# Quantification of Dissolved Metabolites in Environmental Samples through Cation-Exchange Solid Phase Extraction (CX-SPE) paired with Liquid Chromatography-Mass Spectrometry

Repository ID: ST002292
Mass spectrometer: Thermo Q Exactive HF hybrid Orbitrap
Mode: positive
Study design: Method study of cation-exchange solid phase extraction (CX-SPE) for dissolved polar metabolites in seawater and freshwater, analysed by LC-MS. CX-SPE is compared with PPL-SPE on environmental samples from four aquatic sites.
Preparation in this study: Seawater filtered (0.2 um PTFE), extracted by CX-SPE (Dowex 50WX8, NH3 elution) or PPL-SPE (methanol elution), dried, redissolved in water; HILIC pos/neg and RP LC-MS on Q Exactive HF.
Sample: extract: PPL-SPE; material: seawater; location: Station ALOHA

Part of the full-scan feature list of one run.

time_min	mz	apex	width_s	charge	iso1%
0.04	95.050	6.6e5	6	-	-
0.06	158.027	8.3e6	5	1	6
0.06	101.097	9.2e5	6	-	-
0.06	91.055	7.0e5	5	-	-
0.06	297.083	4.1e5	5	-	-
0.06	83.086	3.8e5	6	-	-
0.06	109.029	3.4e5	4	-	-
0.06	105.045	3.2e5	5	-	-
0.06	97.029	2.9e5	5	-	-
0.06	107.050	2.6e5	5	-	-
0.06	149.045	2.2e5	6	-	-
0.06	391.284	2.1e5	20	1	29
0.06	97.065	1.9e5	5	-	-
0.09	111.092	2.5e7	4	-	-
0.09	90.092	1.8e7	3	-	-
0.09	101.071	3.1e6	3	-	-
0.09	61.040	1.3e6	4	-	-
0.09	87.056	1.1e6	34	-	-
0.09	70.066	8.0e5	8	-	-
0.09	75.056	7.3e5	5	-	-
0.09	89.035	7.0e5	5	-	-
0.09	86.061	6.0e5	13	-	-
0.09	118.087	5.6e5	61	-	-
0.09	127.087	4.5e5	3	-	-
0.09	123.056	4.3e5	3	-	-
0.09	114.067	3.5e5	3	-	-
0.09	100.087	3.3e5	3	-	-
0.09	102.055	3.1e5	4	-	-
0.09	89.072	2.4e5	3	-	-
0.09	117.103	2.4e5	5	-	-
0.09	100.051	2.2e5	3	-	-
0.09	129.066	2.1e5	9	-	-
0.11	124.087	2.9e7	4	1	6
0.11	84.056	1.6e7	4	-	-
0.11	98.072	1.3e7	3	-	-
0.11	85.040	7.7e6	4	-	-
0.11	60.045	6.9e6	4	1	8
0.11	99.056	3.6e6	4	-	-
0.11	123.079	2.9e6	4	-	-
0.11	68.050	2.9e6	4	-	-
0.11	83.061	2.7e6	4	1	5
0.11	93.022	2.6e6	20	-	-
0.11	125.082	2.5e6	6	-	-
0.11	126.066	2.3e6	4	-	-
0.11	81.045	1.9e6	4	-	-
0.11	231.116	1.6e6	4	1	11
0.11	71.061	1.5e6	5	-	-
0.11	113.071	1.2e6	4	-	-
0.11	112.051	1.1e6	4	-	-
0.11	96.056	1.1e6	5	-	-
0.11	120.056	8.9e5	6	-	-
0.11	110.072	8.9e5	4	-	-
0.11	100.040	8.0e5	4	-	-
0.11	69.045	6.1e5	4	-	-
0.11	153.090	5.4e5	6	-	-
0.11	138.066	4.5e5	3	-	-
0.11	153.077	3.7e5	4	-	-
0.11	135.080	3.1e5	5	-	-
0.11	76.040	2.7e5	3	-	-
0.11	127.074	2.6e5	4	-	-
0.11	166.098	2.1e5	3	-	-
0.11	136.971	1.9e5	21	-	-
0.11	127.050	1.9e5	5	-	-
0.13	74.097	3.8e7	3	1	4
0.13	88.076	5.0e6	5	1	4
0.13	72.081	4.4e6	9	1	4
0.13	115.123	3.2e6	4	-	-
0.13	113.108	2.2e6	4	1	7
0.13	102.128	1.1e6	4	1	7
0.13	100.113	9.4e5	6	1	7
0.13	143.154	8.3e5	4	-	-
0.13	141.139	8.0e5	4	-	-
0.13	99.092	6.2e5	4	-	-
0.13	73.040	6.0e5	7	-	-
0.13	114.092	5.3e5	11	-	-
0.13	96.081	4.6e5	4	-	-
0.13	116.107	4.6e5	5	-	-
0.13	125.108	4.5e5	4	-	-
0.13	112.076	3.8e5	4	-	-
0.13	168.069	3.5e5	5	-	-
0.13	226.122	2.4e5	4	-	-
0.13	132.102	2.2e5	6	-	-
0.13	94.046	2.0e5	11	-	-
0.13	157.134	2.0e5	4	-	-
0.13	130.086	1.9e5	5	-	-
0.13	159.149	1.8e5	4	-	-
0.14	270.148	1.5e6	76	1	9
0.14	382.130	1.1e6	9	1	9
0.14	338.342	9.2e5	13	1	25
0.16	149.023	1.2e6	92	1	9
0.16	177.055	3.6e5	102	1	13
0.16	223.097	3.0e5	34	1	12
0.16	138.969	1.8e5	22	-	-
0.16	257.153	1.8e5	15	-	-
0.19	118.065	1.7e6	17	1	9
0.19	102.092	6.8e5	33	-	-
0.21	309.041	4.7e6	79	1	4
0.21	100.076	6.1e5	57	1	5
0.21	441.271	2.5e5	79	1	25
0.22	296.046	2.0e6	59	1	4
0.22	354.099	8.1e5	51	-	-
0.22	269.035	2.4e5	44	-	-
0.22	276.196	2.4e5	129	-	-
0.22	341.104	2.1e5	30	-	-
0.22	444.380	1.7e5	121	-	-
0.25	62.982	1.8e5	82	-	-
0.33	128.954	3.4e5	66	-	-
0.51	272.970	2.4e5	90	-	-
0.71	92.037	3.0e6	764	-	-
0.72	367.094	1.0e7	87	-	-
0.83	265.004	2.3e5	89	-	-
0.93	274.274	1.9e5	488	1	21
0.94	368.099	6.3e5	87	-	-
1.02	445.165	3.4e5	83	-	-
1.04	340.083	2.6e5	87	-	-
1.31	100.076	3.1e5	19	-	-
1.32	429.016	1.9e5	78	-	-
1.38	85.077	4.6e5	4	-	-
1.49	268.170	3.9e5	12	-	-
1.49	473.265	3.3e5	15	1	33
1.56	296.171	2.3e5	10	-	-
1.57	185.154	4.1e5	9	1	10
1.61	171.138	2.2e5	8	-	-
1.62	158.154	5.2e5	11	1	10
1.62	309.227	3.5e5	11	1	14
1.62	181.122	2.3e5	9	-	-
1.64	167.107	1.8e5	13	-	-
1.66	173.081	1.9e5	8	-	-
1.67	217.107	6.0e5	8	1	10
1.67	436.231	2.9e5	12	1	25
1.67	524.284	2.5e5	15	1	29
1.67	228.196	2.0e5	127	-	-
1.67	342.212	1.9e5	10	-	-
1.67	113.060	1.8e5	10	-	-
1.69	251.185	8.8e5	10	1	12
1.69	608.386	7.1e5	16	1	28
1.69	358.244	4.9e5	10	1	15
1.69	480.258	3.4e5	13	-	-
1.69	298.186	2.9e5	8	-	-
1.69	402.270	2.1e5	12	-	-
1.70	254.160	2.9e5	9	-	-
1.72	163.133	4.3e5	10	-	-
1.72	237.133	3.1e5	8	-	-
1.73	297.191	2.4e5	9	-	-
1.75	564.359	2.4e6	14	1	27
1.75	314.217	1.2e6	10	1	15
1.75	136.112	4.0e5	10	-	-
1.75	348.179	3.2e5	9	-	-
1.75	392.205	3.2e5	11	-	-
1.75	226.180	2.1e5	34	-	-
1.77	520.333	5.1e6	12	1	25
1.77	270.191	1.7e6	7	1	12
1.77	253.165	1.4e6	7	1	13
1.77	87.045	5.1e5	8	-	-
1.77	194.154	3.7e5	12	1	16
1.77	193.107	3.1e5	7	-	-
1.77	210.134	2.6e5	6	-	-
1.77	506.162	2.3e5	11	-	-
1.77	106.066	1.7e5	13	-	-
1.78	198.128	1.1e7	12	1	16
1.78	476.307	5.8e6	11	1	23
1.78	91.055	2.0e6	13	1	8
1.78	372.222	2.2e5	8	-	-
1.78	150.091	2.0e5	10	-	-
1.78	578.338	2.0e5	10	1	33
1.80	209.138	1.8e6	7	1	9
1.80	226.165	6.5e5	7	-	-
1.80	181.101	2.8e5	13	-	-
1.80	638.396	2.8e5	16	1	35
1.80	304.152	2.1e5	8	-	-
1.81	432.280	5.8e6	10	1	21
1.81	383.218	3.3e5	129	-	-
1.81	287.126	3.2e5	9	-	-
1.81	158.097	2.4e5	12	-	-
1.83	594.370	7.6e5	15	1	28
1.83	156.138	6.9e5	10	1	12
1.83	122.097	6.3e5	9	-	-
1.83	534.312	4.4e5	11	1	28
1.83	238.201	1.7e5	8	-	-
1.84	388.254	6.5e6	10	1	18
1.84	193.144	5.6e5	8	-	-
1.84	371.228	3.8e5	10	-	-
1.88	243.100	3.1e5	7	-	-
1.88	328.196	2.7e5	8	-	-
1.89	344.228	7.9e6	8	1	15
1.89	550.344	1.3e6	13	1	25
1.89	327.201	1.3e6	9	1	12
1.89	490.286	8.4e5	9	1	24
1.89	165.112	4.4e5	7	-	-
1.89	108.081	2.8e5	8	-	-
1.91	506.318	1.4e6	12	-	-
1.91	144.081	3.0e5	9	-	-
1.91	533.329	2.2e5	13	-	-
1.94	142.123	2.8e5	10	-	-
1.94	152.107	1.8e5	18	-	-
1.95	300.202	7.9e6	7	1	13
1.95	283.175	4.7e6	7	1	12
1.95	507.321	3.7e5	12	-	-
1.95	328.233	3.3e5	7	-	-
1.97	462.291	1.4e6	10	1	21
1.97	472.275	2.2e5	11	-	-
1.97	489.303	2.0e5	12	-	-
1.99	446.260	1.3e6	8	1	21
1.99	130.065	2.6e5	8	-	-
1.99	192.160	2.6e5	8	-	-
2.00	284.170	4.4e5	7	-	-
2.02	418.265	1.1e6	10	1	18
2.02	428.249	3.2e5	11	1	21
2.02	445.277	1.8e5	9	-	-
2.03	239.149	1.5e7	7	1	11
2.03	256.175	4.7e6	7	1	11
2.03	284.207	9.4e5	7	1	11
2.03	178.123	1.9e5	82	-	-
2.05	80.050	5.4e5	9	-	-
2.05	138.091	4.3e5	16	-	-
2.05	109.076	3.4e5	12	-	-
2.06	453.344	1.2e7	16	1	27
2.06	498.402	1.2e6	16	1	28
2.06	511.397	1.2e6	16	1	29
2.06	100.076	8.7e5	8	-	-
2.06	470.370	6.2e5	16	1	24
2.08	402.234	1.9e6	8	1	18
2.08	164.107	2.0e5	19	-	-
2.09	374.239	8.8e5	8	1	16
2.09	384.223	4.6e5	10	1	16
2.09	191.092	2.6e5	6	-	-
2.09	154.050	2.1e5	6	-	-
2.11	139.087	2.6e5	13	-	-
2.11	262.129	1.9e5	9	-	-
2.11	475.326	1.9e5	15	-	-
2.11	128.107	1.8e5	9	-	-
2.13	114.092	6.3e6	6	1	6
2.13	177.112	3.7e5	6	-	-
2.14	195.123	1.8e7	6	1	9
2.14	212.149	2.0e6	6	1	8
2.14	240.181	1.8e6	6	1	11
2.14	103.087	7.0e5	6	-	-
2.14	133.086	5.9e5	10	-	-
2.14	217.105	1.8e5	10	-	-
2.16	124.076	1.1e6	6	1	9
2.16	240.144	5.4e5	6	-	-
2.16	340.197	5.2e5	8	1	13
2.16	340.260	2.8e5	10	1	19
2.16	223.118	2.4e5	6	-	-
2.16	268.175	2.2e5	6	-	-
2.17	330.212	8.4e5	6	1	14
2.17	313.186	3.3e5	7	-	-
2.19	195.113	5.7e5	6	-	-
2.19	341.181	3.3e5	6	-	-
2.20	358.207	3.4e6	6	1	13
2.22	227.175	4.1e7	6	1	13
2.22	285.229	1.2e7	6	1	14
2.22	100.113	1.2e6	6	-	-
2.22	272.233	1.1e6	6	1	13
2.22	296.170	8.6e5	6	-	-
2.22	209.165	7.1e5	6	-	-
2.22	345.250	4.7e5	5	-	-
2.22	239.139	3.3e5	7	-	-
2.22	228.173	2.9e5	6	-	-
2.22	300.265	2.5e5	6	-	-
2.22	163.087	2.3e5	10	-	-
2.22	204.123	2.1e5	6	-	-
2.22	448.276	1.9e5	6	-	-
2.22	308.170	1.9e5	6	-	-
2.22	476.271	1.8e5	5	-	-
2.23	314.181	5.1e6	4	1	12
2.23	297.154	1.8e6	4	-	-
2.23	269.160	1.2e6	4	-	-
2.23	196.154	1.1e6	4	-	-
2.23	273.181	9.9e5	3	-	-
2.23	153.074	9.1e5	5	-	-
2.23	331.234	6.6e5	4	-	-
2.23	287.197	5.7e5	5	-	-
2.23	190.107	5.3e5	5	-	-
2.23	286.186	4.9e5	5	-	-
2.23	179.091	4.8e5	4	-	-
2.23	342.212	4.5e5	4	-	-
2.23	228.123	4.5e5	5	-	-
2.23	194.118	3.7e5	14	-	-
2.23	156.102	3.5e5	6	-	-
2.23	199.108	3.4e5	6	-	-
2.23	166.086	3.3e5	12	-	-
2.23	293.150	3.2e5	6	-	-
2.23	181.097	3.2e5	6	-	-
2.23	110.060	3.0e5	6	-	-
2.23	281.150	3.0e5	6	-	-
2.23	180.102	2.8e5	12	-	-
2.23	414.234	2.8e5	5	-	-
2.23	432.244	2.8e5	4	-	-
2.23	185.100	2.8e5	5	-	-
2.23	224.150	2.7e5	3	-	-
2.23	279.134	2.5e5	6	-	-
2.23	196.097	2.4e5	6	-	-
2.23	275.160	2.4e5	5	-	-
2.23	291.134	2.3e5	7	-	-
2.23	309.145	2.3e5	6	-	-
2.23	232.118	2.3e5	6	-	-
2.23	210.113	2.3e5	6	-	-
2.23	169.097	2.2e5	7	-	-
2.23	135.097	2.2e5	10	-	-
2.23	240.123	2.2e5	6	-	-
2.23	183.113	2.2e5	5	-	-
2.23	142.086	2.2e5	11	-	-
2.23	370.186	2.1e5	7	-	-
2.23	252.123	2.1e5	6	-	-
2.23	223.108	2.1e5	5	-	-
2.23	225.123	2.0e5	6	-	-
2.23	198.113	2.0e5	6	-	-
2.23	192.102	2.0e5	6	-	-
2.23	200.128	1.9e5	6	-	-
2.23	224.128	1.9e5	6	-	-
2.23	154.086	1.9e5	7	-	-
2.23	236.128	1.8e5	5	-	-
2.23	172.097	1.8e5	6	-	-
2.23	216.123	1.8e5	7	-	-
2.23	243.134	1.8e5	6	-	-
2.23	398.217	1.8e5	6	-	-
2.23	311.160	1.7e5	6	-	-
2.23	390.234	1.7e5	5	-	-
2.23	356.171	1.7e5	6	-	-
2.23	263.139	1.7e5	5	-	-
2.25	151.097	7.2e6	4	1	6
2.25	253.128	3.4e6	5	1	10
2.25	124.087	3.1e6	5	1	5
2.25	270.155	2.4e6	5	1	11
2.25	168.123	2.0e6	4	-	-
2.25	298.186	9.1e5	4	-	-
2.25	89.060	8.4e5	5	-	-
2.25	252.144	6.8e5	4	-	-
2.25	152.071	6.0e5	5	-	-
2.25	133.086	4.9e5	5	-	-
2.25	372.249	4.3e5	4	-	-
2.25	130.086	4.3e5	5	-	-
2.25	196.118	3.6e5	4	-	-
2.25	125.071	3.3e5	21	-	-
2.25	170.118	3.3e5	8	-	-
2.25	235.118	2.9e5	5	-	-
2.25	388.218	2.5e5	4	-	-
2.25	370.207	2.3e5	5	-	-
2.25	188.128	2.2e5	5	-	-
2.25	207.123	2.1e5	4	-	-
2.25	188.092	2.1e5	4	-	-
2.25	172.116	2.0e5	83	-	-
2.25	186.113	2.0e5	7	-	-
2.25	222.113	1.9e5	12	-	-
2.25	192.096	1.9e5	4	-	-
2.25	144.102	1.8e5	5	-	-
2.25	182.118	1.8e5	7	-	-
2.25	226.108	1.7e5	5	-	-
2.26	125.082	8.4e5	6	-	-
2.26	225.133	6.0e5	5	-	-
2.29	171.113	2.4e6	217	-	-
2.29	110.072	2.9e5	75	-	-
2.36	225.207	2.1e5	40	-	-
2.55	85.077	3.3e5	4	-	-
2.62	209.102	4.4e5	23	-	-
2.64	254.160	2.9e5	25	-	-
2.72	309.041	2.7e6	275	-	-
2.73	382.130	2.0e5	247	1	13
2.76	85.077	3.7e5	4	-	-
2.84	411.989	1.3e6	11	1	6
2.84	429.016	1.2e6	14	1	7
2.84	162.009	7.9e5	10	1	5
2.84	353.936	6.2e5	13	1	4
2.84	456.027	4.8e5	11	1	8
2.84	370.963	3.6e5	11	-	-
2.84	397.974	3.1e5	12	-	-
2.84	502.920	2.1e5	7	-	-
2.86	144.982	3.4e6	10	1	4
2.86	233.915	9.3e5	8	1	6
2.86	250.941	7.3e5	7	-	-
2.86	252.940	6.3e5	8	1	6
2.86	500.922	2.2e5	8	-	-
2.86	179.035	2.1e5	8	-	-
2.86	237.911	1.9e5	8	-	-
3.03	69.045	2.0e5	11	-	-
3.20	138.128	5.4e5	25	1	11
3.31	239.175	5.9e5	36	-	-
3.34	139.050	3.9e5	51	-	-
3.38	121.040	6.0e5	49	1	7
3.59	171.084	2.7e6	18	1	8
3.59	153.074	1.8e6	17	1	9
3.74	209.102	3.1e5	15	-	-
3.74	254.160	2.1e5	14	1	10
3.89	111.092	4.4e5	5	-	-
3.89	150.113	3.3e5	5	-	-
3.91	296.046	7.5e5	251	-	-
3.91	110.060	1.8e5	23	-	-
3.96	81.045	2.5e5	449	-	-
4.44	156.138	2.3e5	26	-	-
4.66	383.153	3.5e5	37	-	-
4.68	130.159	4.0e6	27	1	8
4.68	91.030	3.6e5	436	-	-
5.04	120.081	5.4e5	18	-	-
5.05	166.086	5.0e5	18	1	8
5.10	136.062	2.0e5	20	-	-
5.18	174.137	2.3e5	18	1	11
5.46	116.107	5.3e5	20	1	7
5.51	93.041	1.8e5	583	-	-
5.60	85.077	3.0e5	4	-	-
